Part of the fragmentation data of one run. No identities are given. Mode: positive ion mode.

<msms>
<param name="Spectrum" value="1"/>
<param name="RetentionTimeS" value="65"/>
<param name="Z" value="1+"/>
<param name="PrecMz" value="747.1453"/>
<mz_values>135.0452 143.0028 163.0392 164.0433 185.0241 189.0098 231.0152 237.0109 255.0215 273.0322 315.0233 365.0629 393.0496 411.0593 429.0689 523.0798 729.1458 747.1523</mz_values>
<intensity_values>43 53 999 52 47 52 239 250 249 226 54 63 283 282 333 61 126 64</intensity_values>
</msms>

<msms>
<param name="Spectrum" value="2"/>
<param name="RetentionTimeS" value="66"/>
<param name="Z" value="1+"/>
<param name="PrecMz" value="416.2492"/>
<mz_values>84.0815 89.0606 103.0753 133.0870 145.0296 163.0390 209.1385 210.1441 284.9913 377.0849</mz_values>
<intensity_values>51 127 251 47 53 522 999 82 87 170</intensity_values>
</msms>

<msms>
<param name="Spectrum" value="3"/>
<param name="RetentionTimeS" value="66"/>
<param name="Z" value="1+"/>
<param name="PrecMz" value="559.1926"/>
<mz_values>146.0600 163.0392 188.0706 189.0742 205.0973</mz_values>
<intensity_values>219 83 999 125 272</intensity_values>
</msms>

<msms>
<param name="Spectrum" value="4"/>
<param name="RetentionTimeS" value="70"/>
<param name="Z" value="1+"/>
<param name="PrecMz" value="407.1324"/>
<mz_values>85.0293 150.0186 154.0500 167.0238 182.0449 183.0485 210.0398 211.0444 228.0503 237.0071</mz_values>
<intensity_values>52 256 96 141 999 104 815 99 256 226</intensity_values>
</msms>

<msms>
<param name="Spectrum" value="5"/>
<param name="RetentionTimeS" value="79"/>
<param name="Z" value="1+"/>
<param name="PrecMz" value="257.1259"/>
<mz_values>84.9605 102.9706 110.0051 121.0656 133.8432 140.0700 155.0832 160.1370 216.9531 217.9609 221.2399 225.1274 234.9637</mz_values>
<intensity_values>598 94 96 96 84 999 132 81 183 158 91 103 493</intensity_values>
</msms>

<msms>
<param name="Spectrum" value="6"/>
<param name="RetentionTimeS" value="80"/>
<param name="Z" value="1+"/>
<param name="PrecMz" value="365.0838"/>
<mz_values>90.9772 130.9945 144.0821 145.0853 148.0408 177.0673 185.0421 186.0475 188.0734 196.0313 203.0356 203.0559 205.0623 219.0500 249.1738</mz_values>
<intensity_values>86 46 106 70 70 63 999 65 69 49 120 287 102 63 54</intensity_values>
</msms>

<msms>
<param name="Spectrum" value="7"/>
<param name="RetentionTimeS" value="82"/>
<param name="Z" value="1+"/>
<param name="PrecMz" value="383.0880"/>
<mz_values>144.0809 185.0419 221.0173 221.0455 223.0292 224.0334 225.0275 239.0279 241.0407 243.0409 323.0931</mz_values>
<intensity_values>165 178 148 96 999 138 301 106 181 61 94</intensity_values>
</msms>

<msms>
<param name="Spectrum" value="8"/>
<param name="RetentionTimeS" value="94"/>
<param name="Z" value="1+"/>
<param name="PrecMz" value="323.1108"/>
<mz_values>85.0294 109.0297 127.0407 130.0878 135.0453 136.0775 144.0809 145.0302 145.0845 161.0711 162.0761 163.0391 174.0788 177.0571 185.1075 196.0986 276.1277 288.1267 305.1492 307.0860 323.1154</mz_values>
<intensity_values>90 58 66 73 53 80 777 78 133 451 64 999 79 64 145 54 101 71 160 72 565</intensity_values>
</msms>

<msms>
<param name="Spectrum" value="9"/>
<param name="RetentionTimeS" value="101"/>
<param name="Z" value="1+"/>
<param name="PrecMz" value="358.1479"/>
<mz_values>163.0390 196.0945 197.0979 358.1474</mz_values>
<intensity_values>52 999 106 234</intensity_values>
</msms>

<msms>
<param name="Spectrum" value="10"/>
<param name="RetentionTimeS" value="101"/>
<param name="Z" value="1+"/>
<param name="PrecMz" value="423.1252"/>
<mz_values>84.9606 121.0660 147.0460 163.0411 185.0434 206.0456 207.0488 210.0102 222.0080 222.0729 224.0235 239.9958 240.0180 241.0215 242.0371 258.0279 261.0729 262.0755 264.0226 280.0122 282.0324 298.0229 299.0313 322.0222 340.0331 423.1258</mz_values>
<intensity_values>16 10 15 11 6 17 10 9 26 7 33 8 155 21 15 40 116 29 17 47 16 57 10 37 23 999</intensity_values>
</msms>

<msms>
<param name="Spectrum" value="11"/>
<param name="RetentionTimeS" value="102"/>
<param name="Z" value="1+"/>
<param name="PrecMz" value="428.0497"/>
<mz_values>84.9598 145.0285 163.0413 177.0547 178.0581 194.0157 210.0105 222.0078 224.0234 228.0221 239.9953 240.0179 241.0212 242.0344 258.0284 264.0176 267.1203 280.0125 281.0168 282.0290 298.0230 299.0265 316.0334 322.0231 323.0259 340.0340 343.1655</mz_values>
<intensity_values>91 76 67 414 82 44 45 191 164 57 54 999 101 95 234 117 100 347 42 105 399 49 44 313 51 211 76</intensity_values>
</msms>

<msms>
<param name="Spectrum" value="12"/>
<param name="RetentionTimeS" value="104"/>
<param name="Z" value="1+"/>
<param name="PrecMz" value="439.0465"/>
<mz_values>147.0441 158.9740 158.9986 161.0144 163.0414 164.0175 185.0124 187.0276 203.0257 209.9852 213.0077 216.9796 219.9700 221.0149 221.0367 225.9799 231.0179 234.9897 237.0110 237.9838 239.0231 249.0280 249.9797 255.0174 256.0245 261.9792 273.0280 274.0361 279.0168 279.9943 287.0224 303.9893 323.0446 393.0494 411.0601 429.0702</mz_values>
<intensity_values>199 265 125 113 195 125 117 170 222 162 139 190 111 105 118 142 309 505 151 154 223 194 122 999 116 162 660 100 141 162 114 105 124 239 387 246</intensity_values>
</msms>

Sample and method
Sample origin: Zea mays with Bacillus subtilis
Acquired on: Q-Exactive
Preparation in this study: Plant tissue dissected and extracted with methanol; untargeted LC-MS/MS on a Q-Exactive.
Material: corn plant tissue
Extract: methanol
Treatment: Bacillus subtilis inoculation
Title: Corn-Bacillus Interaction V
